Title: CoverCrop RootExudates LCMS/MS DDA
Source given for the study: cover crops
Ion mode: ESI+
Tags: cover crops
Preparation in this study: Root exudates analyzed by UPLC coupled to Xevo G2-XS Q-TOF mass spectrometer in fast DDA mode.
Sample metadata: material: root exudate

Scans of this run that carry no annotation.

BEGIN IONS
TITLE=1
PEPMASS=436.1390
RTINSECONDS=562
130.066 67
146.025 315
148.040 179
149.048 64
178.053 116
243.093 999
244.096 281
245.104 193
245.115 147
257.110 865
258.113 300
343.125 93
358.137 105
377.152 55
END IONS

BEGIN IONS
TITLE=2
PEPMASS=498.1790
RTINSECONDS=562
117.060 48
145.052 105
146.024 157
148.041 53
160.076 999
161.080 107
162.055 447
243.093 240
245.106 57
257.108 381
258.110 110
261.104 107
289.098 283
320.116 75
END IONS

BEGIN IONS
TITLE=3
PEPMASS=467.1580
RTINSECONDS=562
130.069 91
146.023 219
148.039 195
243.093 749
244.096 190
245.103 125
245.116 88
256.100 76
257.108 999
258.113 830
259.125 105
261.101 66
288.091 57
319.111 57
END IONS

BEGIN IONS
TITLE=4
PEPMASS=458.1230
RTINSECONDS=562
115.042 169
160.077 163
279.089 141
281.105 145
311.074 163
335.157 710
336.156 300
376.186 264
384.136 151
398.129 999
399.132 236
426.121 894
426.139 291
427.142 263
END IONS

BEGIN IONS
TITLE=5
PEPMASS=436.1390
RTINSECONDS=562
146.023 229
148.037 155
148.046 140
148.094 69
243.094 999
244.097 342
245.110 219
257.108 988
257.126 130
258.118 170
259.119 100
260.102 96
343.126 163
358.149 69
END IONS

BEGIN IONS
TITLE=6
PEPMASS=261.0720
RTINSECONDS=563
145.100 546
178.137 674
193.088 616
203.186 558
206.099 999
207.105 662
216.080 697
231.099 500
232.108 616
233.118 780
245.109 558
246.107 679
246.142 569
247.084 685
END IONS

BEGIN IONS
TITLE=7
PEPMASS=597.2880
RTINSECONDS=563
100.114 674
101.074 340
160.081 355
178.122 315
199.021 315
219.146 340
367.089 315
380.224 277
387.106 277
392.183 290
437.186 303
523.274 441
580.291 284
597.289 999
END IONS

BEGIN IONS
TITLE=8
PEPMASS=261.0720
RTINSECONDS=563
134.094 451
145.089 494
159.128 548
189.075 365
206.094 897
206.158 365
216.196 451
220.094 645
220.153 344
232.097 473
243.106 322
244.110 333
246.078 537
246.126 999
END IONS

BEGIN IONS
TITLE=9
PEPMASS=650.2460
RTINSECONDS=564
160.079 75
430.124 99
431.129 33
449.276 39
459.163 59
461.143 999
462.150 275
490.145 53
490.185 784
491.166 49
491.188 100
537.318 39
566.782 42
638.660 67
END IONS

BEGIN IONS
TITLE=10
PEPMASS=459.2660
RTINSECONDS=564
177.010 412
231.087 402
243.083 608
317.097 587
332.232 412
339.653 917
358.155 381
377.177 850
401.286 999
402.154 433
413.145 422
414.165 402
417.274 463
442.271 412
END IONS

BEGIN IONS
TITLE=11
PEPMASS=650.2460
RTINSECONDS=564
133.092 72
160.075 78
384.193 42
389.118 41
430.116 80
430.129 145
459.162 41
460.182 63
461.145 999
462.140 221
462.156 129
490.170 247
490.194 412
491.191 247
END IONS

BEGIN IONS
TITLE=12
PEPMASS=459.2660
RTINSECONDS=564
135.085 348
169.105 427
256.104 490
285.104 427
313.132 364
343.217 332
390.156 364
399.144 402
401.162 846
401.283 308
414.157 999
415.160 514
428.138 427
429.176 490
END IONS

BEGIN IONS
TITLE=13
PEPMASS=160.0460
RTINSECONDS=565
89.037 81
89.042 138
90.043 317
102.044 82
102.048 216
103.044 95
116.049 131
117.056 999
117.065 255
118.065 264
128.048 327
129.058 457
144.084 99
145.052 248
END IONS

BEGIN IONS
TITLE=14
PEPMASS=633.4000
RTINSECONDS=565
59.059 514
160.077 999
295.094 427
339.196 621
344.167 330
411.690 368
444.162 504
449.292 534
486.301 388
487.194 378
597.331 330
603.254 398
615.328 543
618.252 330
END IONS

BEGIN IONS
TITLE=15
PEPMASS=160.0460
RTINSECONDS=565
77.045 153
78.045 101
89.037 93
90.048 292
101.036 293
102.047 505
116.054 233
117.053 707
117.060 999
118.061 101
128.048 224
129.059 643
145.049 220
145.065 119
END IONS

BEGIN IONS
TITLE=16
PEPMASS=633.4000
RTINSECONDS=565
160.077 176
343.133 90
348.156 57
382.209 54
473.155 80
487.272 55
569.118 54
573.376 58
602.198 81
603.285 54
606.287 64
614.984 80
615.342 89
633.402 999
END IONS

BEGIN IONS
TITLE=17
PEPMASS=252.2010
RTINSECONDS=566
109.105 366
148.112 357
156.079 749
172.122 419
196.107 446
209.121 999
209.134 814
210.088 580
220.124 473
222.124 740
223.132 848
223.145 401
237.118 446
237.153 928
END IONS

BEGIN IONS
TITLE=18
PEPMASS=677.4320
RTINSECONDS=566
136.088 671
160.080 986
288.108 657
309.259 589
335.069 575
471.176 534
517.326 876
539.853 547
543.250 999
581.761 534
605.235 589
614.191 493
618.325 506
628.335 520
END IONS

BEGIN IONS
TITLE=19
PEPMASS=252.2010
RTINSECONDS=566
109.104 224
112.113 209
166.084 353
167.131 209
180.089 338
182.105 264
209.112 199
210.126 349
222.130 271
222.138 347
223.136 999
229.149 244
236.141 353
237.146 527
END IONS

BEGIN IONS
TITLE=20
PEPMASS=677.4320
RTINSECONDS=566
89.062 478
180.094 844
288.207 520
320.147 520
344.351 647
357.056 633
427.129 647
445.175 492
450.257 535
456.201 633
542.733 492
617.440 999
643.282 661
655.881 718
END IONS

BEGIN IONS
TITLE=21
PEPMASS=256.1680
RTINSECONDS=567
128.049 61
170.095 58
171.107 999
172.114 67
184.112 94
185.128 76
199.137 162
211.047 70
212.152 83
216.089 64
217.085 58
228.078 75
238.160 58
241.188 89
END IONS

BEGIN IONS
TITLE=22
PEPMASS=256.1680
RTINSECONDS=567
128.064 150
130.072 92
170.099 341
171.101 999
171.115 318
172.113 141
184.108 96
185.120 105
199.146 120
211.049 146
213.069 171
227.168 97
229.091 371
256.170 115
END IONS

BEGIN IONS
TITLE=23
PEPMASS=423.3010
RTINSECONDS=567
57.074 208
89.059 926
133.079 288
133.086 999
196.130 164
232.129 181
246.123 197
253.173 214
254.143 296
307.234 301
319.193 468
330.095 225
394.202 249
394.217 671
END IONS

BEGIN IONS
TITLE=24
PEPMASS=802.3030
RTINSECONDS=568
117.090 63
160.071 60
160.077 43
199.039 43
413.180 67
430.128 65
461.145 780
462.155 104
611.210 428
612.212 193
641.220 49
642.232 234
772.414 50
802.308 999
END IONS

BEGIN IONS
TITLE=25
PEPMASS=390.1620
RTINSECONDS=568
121.099 402
138.067 428
200.146 389
216.056 545
231.089 856
246.093 493
265.215 389
267.130 389
300.967 493
304.221 363
314.176 376
317.108 519
321.179 999
342.185 376
END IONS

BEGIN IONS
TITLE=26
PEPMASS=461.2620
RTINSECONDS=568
153.155 681
239.066 560
273.102 560
329.205 696
334.955 545
338.153 575
379.883 515
380.214 954
386.183 999
400.142 636
404.219 500
415.122 651
441.169 500
443.286 515
END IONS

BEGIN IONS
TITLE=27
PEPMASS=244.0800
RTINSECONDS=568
88.038 238
109.065 162
128.055 211
130.066 135
131.053 141
131.089 141
145.065 151
202.079 861
202.087 999
217.084 460
227.049 168
228.081 139
229.092 254
229.151 146
END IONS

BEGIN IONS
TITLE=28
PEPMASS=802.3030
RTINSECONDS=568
160.076 289
160.087 122
413.176 134
429.121 104
431.129 123
461.146 999
462.150 377
611.220 343
612.222 355
641.221 105
642.225 234
642.251 101
643.235 132
802.298 554
END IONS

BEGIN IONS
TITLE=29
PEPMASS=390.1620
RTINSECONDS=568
119.085 999
135.084 624
195.117 347
197.101 541
221.084 430
225.072 721
228.098 388
232.103 347
257.137 458
305.087 513
333.187 451
333.258 375
372.147 375
376.091 513
END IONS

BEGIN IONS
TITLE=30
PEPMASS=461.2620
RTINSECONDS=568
130.068 319
157.049 999
261.153 648
263.128 383
286.131 414
301.143 414
312.104 351
315.156 521
327.182 414
338.159 946
338.176 585
430.136 500
431.213 372
443.154 404
END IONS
